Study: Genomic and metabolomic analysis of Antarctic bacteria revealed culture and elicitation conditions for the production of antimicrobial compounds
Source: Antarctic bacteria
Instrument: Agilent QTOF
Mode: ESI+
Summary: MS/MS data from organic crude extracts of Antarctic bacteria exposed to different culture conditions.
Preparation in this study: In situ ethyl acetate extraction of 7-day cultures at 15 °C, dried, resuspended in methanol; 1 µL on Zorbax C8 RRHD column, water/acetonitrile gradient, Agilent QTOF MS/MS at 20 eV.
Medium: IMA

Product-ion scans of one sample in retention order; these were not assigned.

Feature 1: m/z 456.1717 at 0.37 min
{54.0318, 6}
{55.0175, 44}
{68.9944, 4}
{71.0489, 8}
{97.0268, 4}
{119.0345, 22}
{135.0636, 9}
{136.0611, 40}
{137.0622, 4}
{148.0587, 5}
{160.0619, 7}
{173.0703, 4}
{188.0930, 100}
{189.0962, 12}

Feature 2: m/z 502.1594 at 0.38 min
{53.0362, 4}
{55.0165, 15}
{71.0473, 7}
{83.0490, 4}
{97.0287, 18}
{98.0588, 3}
{119.0353, 5}
{135.0666, 4}
{136.0592, 29}
{160.0599, 12}
{171.0640, 4}
{188.0912, 100}
{189.0918, 11}
{389.9807, 3}

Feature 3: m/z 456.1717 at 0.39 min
{55.0177, 15}
{57.0307, 6}
{59.0102, 4}
{67.0505, 4}
{71.0474, 8}
{73.0252, 3}
{119.0346, 22}
{135.0625, 6}
{136.0602, 67}
{137.0620, 5}
{148.0629, 4}
{160.0612, 12}
{188.0920, 100}
{189.0940, 10}

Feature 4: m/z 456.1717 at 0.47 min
{55.0180, 33}
{68.9956, 7}
{71.0489, 7}
{83.0480, 5}
{85.0259, 4}
{119.0343, 12}
{135.0662, 8}
{136.0615, 37}
{137.0652, 4}
{160.0604, 5}
{173.0653, 5}
{188.0926, 100}
{189.0941, 12}
{190.0717, 9}

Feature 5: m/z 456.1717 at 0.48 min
{53.0385, 4}
{55.0180, 22}
{55.0539, 3}
{71.0476, 5}
{93.0334, 4}
{97.0303, 3}
{119.0351, 14}
{136.0612, 47}
{137.0649, 3}
{160.0602, 7}
{173.0700, 3}
{188.0926, 100}
{189.0952, 13}
{190.0683, 3}

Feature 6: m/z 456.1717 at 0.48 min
{55.0115, 43}
{59.0041, 3}
{71.0412, 11}
{83.0381, 4}
{97.0174, 3}
{119.0207, 15}
{135.0474, 4}
{136.0452, 47}
{139.0243, 5}
{148.0433, 3}
{160.0406, 6}
{173.0505, 6}
{188.0719, 100}
{189.0738, 7}

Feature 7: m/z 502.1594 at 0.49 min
{55.0123, 18}
{55.0479, 2}
{69.0261, 2}
{71.0414, 8}
{97.0169, 8}
{119.0229, 4}
{135.0465, 4}
{136.0462, 27}
{137.0500, 3}
{160.0454, 4}
{173.0442, 2}
{188.0712, 100}
{189.0753, 10}
{190.0471, 5}

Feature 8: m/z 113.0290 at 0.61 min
{50.0145, 38}
{55.0172, 10}
{55.9327, 100}
{55.9572, 17}
{57.9346, 9}
{57.9852, 38}
{58.9946, 6}
{59.9283, 5}
{62.0144, 26}
{67.9391, 17}
{72.9381, 32}

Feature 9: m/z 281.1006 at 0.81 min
{52.0179, 42}
{54.0239, 39}
{55.0078, 63}
{65.0237, 77}
{68.9849, 29}
{77.0233, 100}
{81.9434, 34}
{82.9212, 32}
{85.9648, 29}
{91.0363, 62}
{104.0276, 30}
{122.0490, 33}
{131.0350, 31}
{141.0385, 28}

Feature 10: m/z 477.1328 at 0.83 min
{55.0046, 39}
{57.0199, 100}
{69.0533, 42}
{72.0291, 35}
{83.0304, 51}
{91.0356, 41}
{96.0221, 80}
{118.0404, 35}
{128.0323, 68}
{153.0342, 39}
{216.0258, 37}
{226.0868, 43}
{242.0617, 52}
{274.9962, 35}

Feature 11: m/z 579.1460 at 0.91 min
{105.0688, 90}
{110.9734, 56}
{203.0633, 88}
{203.0766, 100}
{205.0670, 53}
{215.0634, 73}
{215.0768, 99}
{229.0252, 56}
{239.1318, 46}
{243.1193, 60}
{244.0842, 41}
{248.0926, 42}
{255.1208, 45}
{271.0515, 56}

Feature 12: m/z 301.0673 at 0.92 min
{91.0512, 8}
{115.0537, 100}
{129.0669, 12}
{140.0520, 12}
{142.0647, 9}
{154.0614, 7}
{167.0602, 19}
{167.0750, 17}
{168.0619, 9}
{169.0746, 9}
{182.0779, 10}
{193.0727, 7}
{205.0789, 11}
{206.0777, 10}

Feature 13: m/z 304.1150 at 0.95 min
{65.0316, 30}
{80.0406, 45}
{82.9435, 71}
{112.9994, 61}
{115.0355, 100}
{125.0535, 45}
{130.0439, 53}
{192.0359, 43}
{206.0494, 82}
{217.0449, 31}
{218.0413, 37}
{219.0525, 34}
{230.0447, 48}
{260.1026, 28}

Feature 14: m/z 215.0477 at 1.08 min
{51.0175, 73}
{53.0321, 31}
{56.0446, 84}
{58.0597, 100}
{58.9902, 58}
{65.0323, 61}
{66.0266, 27}
{68.0413, 23}
{77.0280, 37}
{80.0400, 29}
{89.0285, 24}
{91.0412, 33}
{116.0390, 39}
{117.0394, 34}

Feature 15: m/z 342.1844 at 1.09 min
{53.0323, 6}
{55.0216, 6}
{55.0486, 11}
{56.0305, 7}
{56.0433, 6}
{58.0584, 25}
{58.9866, 3}
{65.0293, 5}
{71.0527, 100}
{72.0560, 5}
{85.0016, 4}
{96.0334, 13}
{114.0230, 4}
{116.0541, 3}

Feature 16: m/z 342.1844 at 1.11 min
{55.0488, 19}
{56.0325, 4}
{56.0433, 3}
{58.0582, 32}
{58.9860, 4}
{69.0478, 6}
{71.0518, 100}
{72.0548, 4}
{78.0311, 4}
{81.0464, 3}
{96.0328, 7}
{100.0132, 4}
{120.0320, 3}
{128.0512, 3}

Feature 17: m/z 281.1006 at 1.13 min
{55.0112, 21}
{65.0305, 24}
{68.9880, 32}
{77.0287, 15}
{91.0421, 12}
{97.0177, 21}
{103.0399, 12}
{115.0401, 25}
{140.0316, 100}
{154.0432, 13}
{166.0421, 12}
{167.0388, 30}
{193.0492, 13}
{205.0491, 21}

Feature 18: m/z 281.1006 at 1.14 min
{55.0098, 17}
{68.9878, 46}
{69.0254, 10}
{77.0284, 16}
{99.0309, 16}
{103.0387, 12}
{115.0401, 37}
{116.0423, 10}
{140.0325, 100}
{141.0368, 12}
{166.0342, 14}
{167.0391, 17}
{193.0532, 10}
{206.0563, 13}

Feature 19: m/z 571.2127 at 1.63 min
{57.0779, 72}
{70.0754, 94}
{71.0716, 93}
{83.0638, 100}
{101.0393, 77}
{103.0690, 68}
{147.1146, 59}
{166.0952, 69}
{192.1327, 60}
{196.0929, 58}
{222.1588, 59}
{248.1177, 59}
{281.2376, 72}
{346.1014, 68}

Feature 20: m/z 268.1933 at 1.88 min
{51.0153, 25}
{65.0297, 20}
{77.0298, 53}
{80.0390, 29}
{91.0442, 58}
{93.0451, 34}
{107.0484, 21}
{118.0510, 62}
{128.0459, 32}
{129.0522, 24}
{167.0542, 92}
{168.0604, 100}
{169.0663, 23}
{182.0721, 26}

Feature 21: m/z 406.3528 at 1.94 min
{55.0473, 21}
{57.0635, 91}
{58.0592, 26}
{59.0678, 6}
{70.0571, 100}
{71.0569, 10}
{74.0540, 8}
{84.0698, 10}
{86.0874, 7}
{88.0710, 6}
{89.0509, 8}
{131.0438, 10}
{167.0389, 17}
{243.0047, 6}

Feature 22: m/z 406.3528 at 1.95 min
{55.0471, 4}
{57.0267, 7}
{57.0636, 54}
{58.0238, 5}
{58.0576, 23}
{68.0418, 5}
{70.0566, 100}
{71.0636, 6}
{71.0745, 3}
{72.0710, 3}
{84.0705, 10}
{86.0869, 8}
{88.0652, 2}
{397.7529, 6}

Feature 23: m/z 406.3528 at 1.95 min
{53.0318, 9}
{55.0345, 9}
{55.0469, 25}
{57.0625, 79}
{58.0599, 15}
{69.0607, 10}
{70.0572, 100}
{71.0603, 10}
{74.0510, 14}
{86.0842, 15}
{87.0906, 15}
{93.0591, 8}
{95.0744, 7}
{302.3171, 10}

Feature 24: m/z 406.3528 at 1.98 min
{55.0473, 10}
{56.0436, 13}
{57.0633, 37}
{58.0577, 25}
{58.0664, 14}
{68.0402, 6}
{70.0573, 100}
{71.0614, 8}
{84.0676, 5}
{88.0653, 19}
{89.0671, 5}
{102.0788, 26}
{129.0512, 4}
{157.0427, 12}

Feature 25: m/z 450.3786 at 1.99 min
{55.0501, 13}
{56.0426, 20}
{57.0638, 59}
{58.0569, 20}
{60.0364, 13}
{70.0564, 100}
{71.0597, 10}
{79.0425, 7}
{84.0724, 34}
{86.0873, 9}
{141.0401, 13}
{210.1876, 12}
{237.0841, 11}
{448.6907, 9}

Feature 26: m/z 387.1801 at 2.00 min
{51.0159, 2}
{77.0290, 38}
{78.0329, 2}
{79.0447, 47}
{80.0491, 5}
{91.0441, 9}
{103.0427, 15}
{105.0573, 100}
{106.0597, 8}

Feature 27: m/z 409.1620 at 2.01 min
{70.0571, 100}
{161.1031, 83}
{167.0453, 17}
{185.0360, 86}
{197.0781, 89}

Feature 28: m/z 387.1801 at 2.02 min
{51.0161, 3}
{55.0469, 3}
{65.0309, 3}
{77.0303, 60}
{78.0342, 7}
{79.0451, 56}
{81.0217, 2}
{91.0444, 5}
{103.0425, 26}
{104.0453, 7}
{105.0587, 100}
{106.0614, 12}
{119.0361, 2}

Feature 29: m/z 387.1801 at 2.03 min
{51.0157, 2}
{53.0309, 3}
{65.0328, 3}
{69.0259, 3}
{77.0304, 34}
{79.0449, 43}
{80.0464, 6}
{91.0435, 5}
{103.0438, 16}
{104.0527, 3}
{105.0583, 100}
{106.0619, 10}

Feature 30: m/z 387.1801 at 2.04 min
{51.0167, 4}
{65.0321, 3}
{77.0298, 42}
{79.0459, 32}
{80.0508, 5}
{91.0429, 5}
{103.0426, 14}
{104.0426, 3}
{105.0585, 100}
{106.0607, 10}
{113.0458, 3}
{119.0342, 2}
